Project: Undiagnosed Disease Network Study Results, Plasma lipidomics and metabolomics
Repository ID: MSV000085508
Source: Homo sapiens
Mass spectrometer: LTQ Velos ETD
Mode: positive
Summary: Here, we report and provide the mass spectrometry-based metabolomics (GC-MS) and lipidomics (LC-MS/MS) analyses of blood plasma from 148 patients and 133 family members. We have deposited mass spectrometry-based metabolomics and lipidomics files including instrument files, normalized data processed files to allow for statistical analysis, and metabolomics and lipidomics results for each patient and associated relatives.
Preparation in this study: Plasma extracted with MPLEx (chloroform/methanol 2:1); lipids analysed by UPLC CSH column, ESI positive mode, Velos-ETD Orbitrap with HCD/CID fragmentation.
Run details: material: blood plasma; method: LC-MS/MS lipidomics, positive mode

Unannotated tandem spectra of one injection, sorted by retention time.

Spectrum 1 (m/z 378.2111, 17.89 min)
++++ >50%	360.1956 361.1910 99.0719 113.0229
+++ 15-50%	157.0252 318.2605 248.1864 123.0841 343.2905 141.0365 111.0510 342.2685 290.2585
++ 4-15%	95.1065 159.1301 142.1597 369.2197 139.1665 155.1844 199.1088 191.1965 320.2927 231.2002 109.1389 169.1182 171.1717 131.0742 221.8308

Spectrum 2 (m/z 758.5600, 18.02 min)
++++ >50%	184.0515
+++ 15-50%	185.0396
++ 4-15%	186.0660

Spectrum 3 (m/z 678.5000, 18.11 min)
++++ >50%	537.4772
+++ 15-50%	184.0729
++ 4-15%	536.4745 535.4696 95.0849 109.1008
+ <4%	209.1892

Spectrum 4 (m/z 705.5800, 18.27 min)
++++ >50%	184.0501
+++ 15-50%	185.0649
++ 4-15%	687.6478 186.1448 686.6975

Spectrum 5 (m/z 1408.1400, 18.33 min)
++++ >50%	704.6465 703.7529 887.7301 886.7776
+++ 15-50%	705.6027 888.7039
+ <4%	718.6781 717.6762 686.6744

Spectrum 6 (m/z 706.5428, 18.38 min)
++++ >50%	184.0677
+++ 15-50%	185.0712
++ 4-15%	186.0653

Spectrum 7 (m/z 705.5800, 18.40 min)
++++ >50%	184.0864
+++ 15-50%	185.0830
++ 4-15%	687.6626 186.0733 686.6647

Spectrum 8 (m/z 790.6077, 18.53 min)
++++ >50%	732.6003
+++ 15-50%	184.0695
++ 4-15%	649.5408 731.7545

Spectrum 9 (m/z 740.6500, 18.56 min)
++++ >50%	184.0390
+++ 15-50%	185.0447 710.8640 722.7161
++ 4-15%	186.0567 599.6519

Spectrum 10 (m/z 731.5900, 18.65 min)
++++ >50%	184.0633
+++ 15-50%	682.2686 185.0516 713.6552 186.0793
++ 4-15%	683.2613

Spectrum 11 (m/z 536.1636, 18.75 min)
++++ >50%	281.0505 299.0612 415.0359 149.0447
+++ 15-50%	344.9760 341.0173
++ 4-15%	147.0654 221.0841 326.9652 359.0280 223.0634 167.0551 239.0946
+ <4%	225.0428

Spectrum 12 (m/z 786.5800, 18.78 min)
++++ >50%	184.0730
+++ 15-50%	186.0773 185.0766
++ 4-15%	645.4839 187.0807 124.9995

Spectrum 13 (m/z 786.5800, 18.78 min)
++++ >50%	184.0255
+++ 15-50%	185.0320 743.4844 186.0382 645.5242
++ 4-15%	187.1039

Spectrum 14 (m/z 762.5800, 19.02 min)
++++ >50%	184.0730
+++ 15-50%	186.0774 185.0766
++ 4-15%	187.0809 124.9997

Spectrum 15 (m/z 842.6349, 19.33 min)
++++ >50%	783.5984
+++ 15-50%	784.7076
++ 4-15%	659.5887

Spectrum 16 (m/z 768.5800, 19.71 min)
++++ >50%	184.0652
+++ 15-50%	185.0229
++ 4-15%	527.3627 526.3659

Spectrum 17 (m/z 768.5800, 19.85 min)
++++ >50%	184.0620
+++ 15-50%	185.0549
++ 4-15%	527.3719 709.5363 186.1079

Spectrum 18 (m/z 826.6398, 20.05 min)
++++ >50%	767.5272 768.5832
+++ 15-50%	808.6343 184.1554
++ 4-15%	462.3445 794.5813 766.4673 764.5353 464.4171 677.7882 796.3052 784.3234 790.3396 520.3897 774.2891 544.2975 589.5973 643.5514 797.5182 791.5604 817.5602 777.6021 750.6855 685.6318 770.5222 641.6479 765.6470 783.2604

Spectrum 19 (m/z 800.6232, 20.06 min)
++++ >50%	742.6848 184.0574 520.3474
+++ 15-50%	771.7507 770.9664 741.6337 464.3820 768.8170 185.0597 490.4653
++ 4-15%	465.4216 740.7295 585.5389 782.8878 502.5217 186.0559 611.6911 491.4852 440.4571
+ <4%	676.7374

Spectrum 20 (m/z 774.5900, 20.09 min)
++++ >50%	184.0761
+++ 15-50%	185.0690
++ 4-15%	390.2874 186.1243 745.1953 650.6029

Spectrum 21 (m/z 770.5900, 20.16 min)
++++ >50%	184.0388
+++ 15-50%	185.0213
++ 4-15%	186.0544

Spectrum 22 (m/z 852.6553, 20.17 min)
++++ >50%	793.5419 794.6671
+++ 15-50%	792.6836 735.6450 816.9304 669.5745 490.5987 283.1566
++ 4-15%	834.4194 835.3362 773.3416 817.7587 551.5161 818.8570 833.5922 695.5646 796.5773 795.6176 579.8138 667.6289 700.4362 464.2308 633.8310 790.6179 734.7261 728.5583 598.0515 822.7347

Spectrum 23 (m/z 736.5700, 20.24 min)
++++ >50%	184.0730
+++ 15-50%	185.0766
++ 4-15%	186.0773
+ <4%	124.9996

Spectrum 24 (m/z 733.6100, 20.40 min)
++++ >50%	184.0619
+++ 15-50%	185.0431 715.7005
++ 4-15%	186.1121

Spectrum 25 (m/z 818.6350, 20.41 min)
++++ >50%	760.6684
+++ 15-50%	759.5482 184.0526
++ 4-15%	676.0410 690.3321 677.2747

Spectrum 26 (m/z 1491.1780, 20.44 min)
++++ >50%	943.7032 760.6609
+++ 15-50%	731.6704
++ 4-15%	774.6940

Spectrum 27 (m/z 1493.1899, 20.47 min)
++++ >50%	944.6927 761.6039 945.7098 732.6605 943.7740
+++ 15-50%	760.6166 762.6136 731.6326 733.6834
++ 4-15%	775.6202 776.6287 774.7556
+ <4%	745.7338 714.6746

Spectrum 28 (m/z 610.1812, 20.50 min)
++++ >50%	355.0696
+++ 15-50%	221.0843 285.0092 281.0507
++ 4-15%	299.0614 400.9844 149.0448 415.0362 266.9989 239.0947 147.0655
+ <4%	418.9955 344.9762

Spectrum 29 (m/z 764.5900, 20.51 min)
++++ >50%	184.0897 186.0612 185.0611
+++ 15-50%	637.1754
++ 4-15%	764.5926 187.1171 577.5193 735.8014 623.7604 478.4611
+ <4%	188.1047 499.6091

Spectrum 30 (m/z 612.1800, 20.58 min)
++++ >50%	357.0671 355.0694
+++ 15-50%	356.0701 221.0839 149.0447 285.0088 402.9823 287.0065 281.0506 223.0803 283.0479 299.0612
++ 4-15%	239.0944 266.9988 286.0091 222.0842 301.0582 282.0511 417.0341 147.0655 268.9948 420.9901 267.9992 400.9825 346.9729 300.0628 241.0907 151.0417
